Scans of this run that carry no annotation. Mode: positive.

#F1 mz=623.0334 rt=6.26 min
m/z 184.0769, intensity 7 | m/z 289.9439, intensity 10 | m/z 331.9480, intensity 14 | m/z 351.9634, intensity 8 | m/z 393.9668, intensity 20 | m/z 413.9756, intensity 12 | m/z 415.9731, intensity 16 | m/z 455.9868, intensity 23 | m/z 475.9941, intensity 25 | m/z 477.9909, intensity 36 | m/z 540.0034, intensity 90 | m/z 541.0104, intensity 14 | m/z 558.0124, intensity 31 | m/z 623.0311, intensity 100

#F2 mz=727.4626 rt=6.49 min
m/z 124.9976, intensity 4 | m/z 146.9832, intensity 3 | m/z 155.0725, intensity 3 | m/z 184.0731, intensity 100 | m/z 185.0672, intensity 4 | m/z 233.1206, intensity 2 | m/z 262.0656, intensity 3 | m/z 301.1082, intensity 2 | m/z 343.2181, intensity 3 | m/z 368.8725, intensity 3 | m/z 421.2307, intensity 7 | m/z 478.7236, intensity 2 | m/z 487.2781, intensity 3 | m/z 727.4612, intensity 86

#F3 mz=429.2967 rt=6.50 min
m/z 140.0475, intensity 5 | m/z 154.0955, intensity 5 | m/z 163.0132, intensity 9 | m/z 166.0553, intensity 5 | m/z 175.1382, intensity 8 | m/z 184.0352, intensity 8 | m/z 184.0765, intensity 8 | m/z 226.9300, intensity 6 | m/z 253.0219, intensity 5 | m/z 259.1044, intensity 5 | m/z 323.9834, intensity 5 | m/z 419.2368, intensity 5 | m/z 426.2639, intensity 5 | m/z 429.2988, intensity 100

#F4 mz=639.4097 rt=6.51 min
m/z 177.0900, intensity 3 | m/z 184.0296, intensity 2 | m/z 184.0746, intensity 12 | m/z 203.1787, intensity 2 | m/z 214.0752, intensity 2 | m/z 217.0302, intensity 2 | m/z 264.1857, intensity 2 | m/z 264.2658, intensity 3 | m/z 274.0561, intensity 3 | m/z 282.2811, intensity 3 | m/z 393.2277, intensity 2 | m/z 495.1368, intensity 2 | m/z 636.3693, intensity 2 | m/z 639.4083, intensity 100

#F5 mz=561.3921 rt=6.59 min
m/z 104.1006, intensity 5 | m/z 107.0857, intensity 7 | m/z 146.9758, intensity 7 | m/z 149.1326, intensity 5 | m/z 203.1833, intensity 5 | m/z 213.1560, intensity 7 | m/z 255.2029, intensity 10 | m/z 274.2118, intensity 5 | m/z 353.3241, intensity 6 | m/z 367.3077, intensity 5 | m/z 501.2538, intensity 12 | m/z 501.3085, intensity 5 | m/z 502.2999, intensity 5 | m/z 561.3928, intensity 100

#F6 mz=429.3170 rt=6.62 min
m/z 111.1153, intensity 4 | m/z 146.1169, intensity 4 | m/z 161.1343, intensity 4 | m/z 174.9834, intensity 4 | m/z 175.0356, intensity 6 | m/z 184.0741, intensity 8 | m/z 201.0389, intensity 8 | m/z 224.9153, intensity 4 | m/z 277.0674, intensity 4 | m/z 314.1096, intensity 5 | m/z 371.0157, intensity 4 | m/z 383.1628, intensity 6 | m/z 429.3181, intensity 100

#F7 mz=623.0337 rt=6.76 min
m/z 291.9329, intensity 8 | m/z 331.9494, intensity 14 | m/z 351.9611, intensity 10 | m/z 353.9510, intensity 9 | m/z 393.9715, intensity 26 | m/z 413.9729, intensity 23 | m/z 415.9725, intensity 15 | m/z 455.9868, intensity 20 | m/z 475.9910, intensity 28 | m/z 477.9861, intensity 44 | m/z 540.0050, intensity 100 | m/z 541.0165, intensity 13 | m/z 558.0145, intensity 43 | m/z 623.0320, intensity 99

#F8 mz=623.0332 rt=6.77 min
m/z 289.9424, intensity 8 | m/z 290.9263, intensity 8 | m/z 331.9533, intensity 13 | m/z 351.9664, intensity 7 | m/z 393.9694, intensity 24 | m/z 413.9784, intensity 16 | m/z 415.9713, intensity 15 | m/z 455.9911, intensity 20 | m/z 475.9960, intensity 23 | m/z 477.9899, intensity 49 | m/z 540.0074, intensity 87 | m/z 541.0092, intensity 13 | m/z 558.0189, intensity 37 | m/z 623.0335, intensity 100

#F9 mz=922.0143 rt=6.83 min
m/z 146.9855, intensity 16 | m/z 184.0742, intensity 8 | m/z 204.0824, intensity 4 | m/z 301.1420, intensity 10 | m/z 545.9693, intensity 5 | m/z 591.2883, intensity 4 | m/z 677.9688, intensity 4 | m/z 778.5259, intensity 4 | m/z 804.5095, intensity 4 | m/z 805.5400, intensity 4 | m/z 922.0169, intensity 100

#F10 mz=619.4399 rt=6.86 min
m/z 165.0904, intensity 12 | m/z 289.9481, intensity 9 | m/z 331.9536, intensity 10 | m/z 351.9605, intensity 9 | m/z 393.9660, intensity 16 | m/z 413.9731, intensity 7 | m/z 415.9736, intensity 14 | m/z 455.9847, intensity 12 | m/z 457.9814, intensity 6 | m/z 475.9937, intensity 21 | m/z 477.9868, intensity 26 | m/z 540.0068, intensity 85 | m/z 558.0183, intensity 28 | m/z 619.4380, intensity 100

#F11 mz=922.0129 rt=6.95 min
m/z 134.9999, intensity 5 | m/z 138.0626, intensity 4 | m/z 146.9787, intensity 16 | m/z 184.0720, intensity 11 | m/z 263.2288, intensity 5 | m/z 301.1223, intensity 6 | m/z 453.9242, intensity 4 | m/z 513.1657, intensity 4 | m/z 645.4722, intensity 6 | m/z 778.6137, intensity 4 | m/z 804.5485, intensity 8 | m/z 805.5147, intensity 7 | m/z 828.5367, intensity 5 | m/z 922.0168, intensity 100

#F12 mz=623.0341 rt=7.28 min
m/z 287.9452, intensity 7 | m/z 289.9457, intensity 8 | m/z 373.9612, intensity 7 | m/z 393.9625, intensity 21 | m/z 413.9713, intensity 8 | m/z 415.9718, intensity 13 | m/z 455.9878, intensity 22 | m/z 457.9793, intensity 7 | m/z 475.9930, intensity 31 | m/z 477.9910, intensity 39 | m/z 540.0076, intensity 100 | m/z 541.0091, intensity 8 | m/z 558.0155, intensity 39 | m/z 623.0296, intensity 99

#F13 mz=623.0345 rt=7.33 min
m/z 289.9406, intensity 9 | m/z 291.9357, intensity 10 | m/z 331.9486, intensity 14 | m/z 393.9690, intensity 29 | m/z 413.9747, intensity 18 | m/z 415.9698, intensity 14 | m/z 455.9867, intensity 17 | m/z 475.9934, intensity 29 | m/z 477.9899, intensity 47 | m/z 539.9130, intensity 9 | m/z 540.0058, intensity 100 | m/z 541.0024, intensity 11 | m/z 558.0150, intensity 39 | m/z 623.0355, intensity 98

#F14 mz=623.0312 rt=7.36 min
m/z 287.9428, intensity 6 | m/z 331.9474, intensity 12 | m/z 351.9549, intensity 8 | m/z 393.9705, intensity 19 | m/z 413.9746, intensity 15 | m/z 415.9713, intensity 11 | m/z 455.9866, intensity 19 | m/z 475.9901, intensity 16 | m/z 477.9894, intensity 39 | m/z 478.9931, intensity 7 | m/z 540.0029, intensity 100 | m/z 541.0095, intensity 12 | m/z 558.0184, intensity 31 | m/z 623.0295, intensity 77

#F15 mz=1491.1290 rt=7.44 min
m/z 184.0732, intensity 100 | m/z 732.5490, intensity 51 | m/z 733.5620, intensity 18 | m/z 734.5554, intensity 7 | m/z 754.5356, intensity 7 | m/z 755.4997, intensity 5 | m/z 758.5718, intensity 36 | m/z 759.5754, intensity 20 | m/z 760.5757, intensity 9 | m/z 780.5502, intensity 12 | m/z 804.5543, intensity 6 | m/z 829.5543, intensity 5 | m/z 830.5464, intensity 7 | m/z 830.5881, intensity 8

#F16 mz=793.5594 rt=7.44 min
m/z 146.9823, intensity 17 | m/z 184.0732, intensity 100 | m/z 185.0721, intensity 7 | m/z 597.4844, intensity 4 | m/z 621.4750, intensity 5 | m/z 721.4770, intensity 6 | m/z 737.4572, intensity 2 | m/z 745.4757, intensity 4 | m/z 758.5692, intensity 3 | m/z 780.5507, intensity 12 | m/z 781.5520, intensity 5 | m/z 782.5413, intensity 4 | m/z 782.5775, intensity 4 | m/z 793.5483, intensity 3

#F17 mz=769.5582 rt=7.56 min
m/z 146.9807, intensity 12 | m/z 184.0730, intensity 100 | m/z 185.0750, intensity 6 | m/z 575.5009, intensity 2 | m/z 597.4847, intensity 6 | m/z 598.4842, intensity 2 | m/z 721.4769, intensity 8 | m/z 722.4857, intensity 3 | m/z 723.4874, intensity 2 | m/z 754.5374, intensity 3 | m/z 758.5677, intensity 8 | m/z 759.5173, intensity 1 | m/z 759.5702, intensity 5 | m/z 766.5377, intensity 2

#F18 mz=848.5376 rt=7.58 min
m/z 146.9817, intensity 75 | m/z 184.0730, intensity 64 | m/z 185.0792, intensity 11 | m/z 575.5010, intensity 32 | m/z 576.5072, intensity 9 | m/z 597.4781, intensity 65 | m/z 598.4840, intensity 26 | m/z 721.4801, intensity 48 | m/z 722.4135, intensity 8 | m/z 722.4757, intensity 25 | m/z 723.4815, intensity 10 | m/z 780.5471, intensity 100 | m/z 781.5507, intensity 37 | m/z 782.5558, intensity 19

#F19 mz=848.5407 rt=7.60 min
m/z 146.9801, intensity 75 | m/z 184.0731, intensity 77 | m/z 575.5059, intensity 27 | m/z 576.5040, intensity 15 | m/z 597.4780, intensity 52 | m/z 598.4857, intensity 32 | m/z 599.4952, intensity 7 | m/z 721.4788, intensity 52 | m/z 722.4246, intensity 7 | m/z 722.4845, intensity 21 | m/z 723.4764, intensity 6 | m/z 780.5500, intensity 100 | m/z 781.5493, intensity 41 | m/z 782.5488, intensity 13

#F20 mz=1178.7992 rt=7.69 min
m/z 146.9816, intensity 10 | m/z 184.0744, intensity 22 | m/z 576.4999, intensity 3 | m/z 597.4880, intensity 16 | m/z 598.4979, intensity 7 | m/z 721.4841, intensity 32 | m/z 722.4731, intensity 14 | m/z 723.4827, intensity 5 | m/z 758.5790, intensity 4 | m/z 780.5511, intensity 100 | m/z 781.5573, intensity 49 | m/z 782.5573, intensity 18 | m/z 809.5845, intensity 4 | m/z 828.5392, intensity 4

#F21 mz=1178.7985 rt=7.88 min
m/z 146.9801, intensity 18 | m/z 184.0731, intensity 32 | m/z 575.5027, intensity 4 | m/z 597.4864, intensity 15 | m/z 598.4889, intensity 8 | m/z 721.4764, intensity 31 | m/z 722.4781, intensity 16 | m/z 758.5659, intensity 3 | m/z 780.5490, intensity 100 | m/z 781.5532, intensity 48 | m/z 782.5540, intensity 19 | m/z 783.5722, intensity 5 | m/z 807.5746, intensity 3 | m/z 808.5766, intensity 3

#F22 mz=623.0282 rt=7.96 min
m/z 291.9397, intensity 10 | m/z 331.9568, intensity 14 | m/z 393.9682, intensity 25 | m/z 413.9639, intensity 15 | m/z 415.9688, intensity 15 | m/z 455.9792, intensity 25 | m/z 457.9861, intensity 12 | m/z 475.9925, intensity 16 | m/z 477.9938, intensity 40 | m/z 478.9782, intensity 11 | m/z 540.0005, intensity 91 | m/z 541.0114, intensity 15 | m/z 558.0153, intensity 40 | m/z 623.0292, intensity 100

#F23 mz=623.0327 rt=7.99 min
m/z 289.9417, intensity 12 | m/z 331.9537, intensity 15 | m/z 351.9532, intensity 12 | m/z 393.9664, intensity 31 | m/z 413.9785, intensity 27 | m/z 415.9807, intensity 10 | m/z 455.9857, intensity 21 | m/z 457.9810, intensity 11 | m/z 475.9962, intensity 22 | m/z 477.9896, intensity 34 | m/z 540.0074, intensity 100 | m/z 541.0034, intensity 12 | m/z 558.0222, intensity 34 | m/z 623.0306, intensity 93

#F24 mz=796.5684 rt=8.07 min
m/z 146.9816, intensity 48 | m/z 184.0728, intensity 100 | m/z 185.0759, intensity 6 | m/z 597.4860, intensity 10 | m/z 613.4848, intensity 6 | m/z 623.5018, intensity 6 | m/z 624.5023, intensity 5 | m/z 721.4836, intensity 7 | m/z 737.4761, intensity 5 | m/z 737.5071, intensity 5 | m/z 747.4935, intensity 5 | m/z 780.5519, intensity 7 | m/z 781.5492, intensity 4 | m/z 796.5699, intensity 5

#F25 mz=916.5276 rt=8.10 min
m/z 146.9818, intensity 87 | m/z 184.0694, intensity 13 | m/z 325.0042, intensity 13 | m/z 575.5051, intensity 22 | m/z 597.4805, intensity 39 | m/z 598.4417, intensity 10 | m/z 598.4763, intensity 10 | m/z 721.4807, intensity 39 | m/z 722.4796, intensity 28 | m/z 780.5541, intensity 100 | m/z 781.4575, intensity 9 | m/z 781.5496, intensity 45 | m/z 782.5322, intensity 13 | m/z 782.5673, intensity 14

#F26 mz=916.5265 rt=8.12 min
m/z 146.9815, intensity 47 | m/z 184.0648, intensity 8 | m/z 575.4518, intensity 8 | m/z 575.4996, intensity 20 | m/z 576.5139, intensity 9 | m/z 597.4854, intensity 43 | m/z 598.4848, intensity 18 | m/z 721.4803, intensity 36 | m/z 722.4141, intensity 10 | m/z 722.4872, intensity 19 | m/z 780.5533, intensity 100 | m/z 781.4776, intensity 14 | m/z 781.5443, intensity 34 | m/z 782.5426, intensity 14

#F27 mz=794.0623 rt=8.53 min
m/z 146.9821, intensity 20 | m/z 184.0731, intensity 100 | m/z 185.0759, intensity 14 | m/z 186.0759, intensity 7 | m/z 597.4837, intensity 6 | m/z 623.4937, intensity 5 | m/z 721.4819, intensity 8 | m/z 722.4877, intensity 4 | m/z 747.4995, intensity 6 | m/z 751.5272, intensity 4 | m/z 780.5496, intensity 25 | m/z 781.5530, intensity 11 | m/z 782.5690, intensity 4 | m/z 790.6147, intensity 6

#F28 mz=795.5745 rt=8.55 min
m/z 146.9813, intensity 30 | m/z 184.0735, intensity 100 | m/z 185.0742, intensity 7 | m/z 597.4863, intensity 8 | m/z 623.4985, intensity 9 | m/z 721.4771, intensity 11 | m/z 722.4808, intensity 6 | m/z 735.5007, intensity 5 | m/z 747.4981, intensity 6 | m/z 751.5212, intensity 6 | m/z 780.5527, intensity 23 | m/z 781.5576, intensity 12 | m/z 784.5898, intensity 5 | m/z 795.5803, intensity 6

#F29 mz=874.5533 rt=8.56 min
m/z 146.9824, intensity 100 | m/z 184.0730, intensity 13 | m/z 602.5257, intensity 15 | m/z 623.4427, intensity 16 | m/z 623.5017, intensity 35 | m/z 624.4960, intensity 23 | m/z 625.5281, intensity 11 | m/z 747.4874, intensity 39 | m/z 748.4999, intensity 27 | m/z 751.5331, intensity 12 | m/z 806.5613, intensity 88 | m/z 807.5717, intensity 27 | m/z 808.5789, intensity 23 | m/z 810.6033, intensity 24

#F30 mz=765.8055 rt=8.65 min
m/z 146.9800, intensity 34 | m/z 184.0732, intensity 100 | m/z 185.0810, intensity 13 | m/z 186.0769, intensity 9 | m/z 563.4962, intensity 13 | m/z 585.4828, intensity 30 | m/z 586.4880, intensity 13 | m/z 627.5343, intensity 25 | m/z 628.5367, intensity 7 | m/z 709.4750, intensity 42 | m/z 710.4605, intensity 9 | m/z 721.4736, intensity 5 | m/z 762.4977, intensity 5 | m/z 762.5972, intensity 5

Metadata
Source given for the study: animalia
MS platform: maXis
Preparation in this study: Bile extracts, positive mode LC-MS/MS on a Bruker maXis instrument.
Method: positive mode LC-MS/MS, maXis
Material: bile
Study: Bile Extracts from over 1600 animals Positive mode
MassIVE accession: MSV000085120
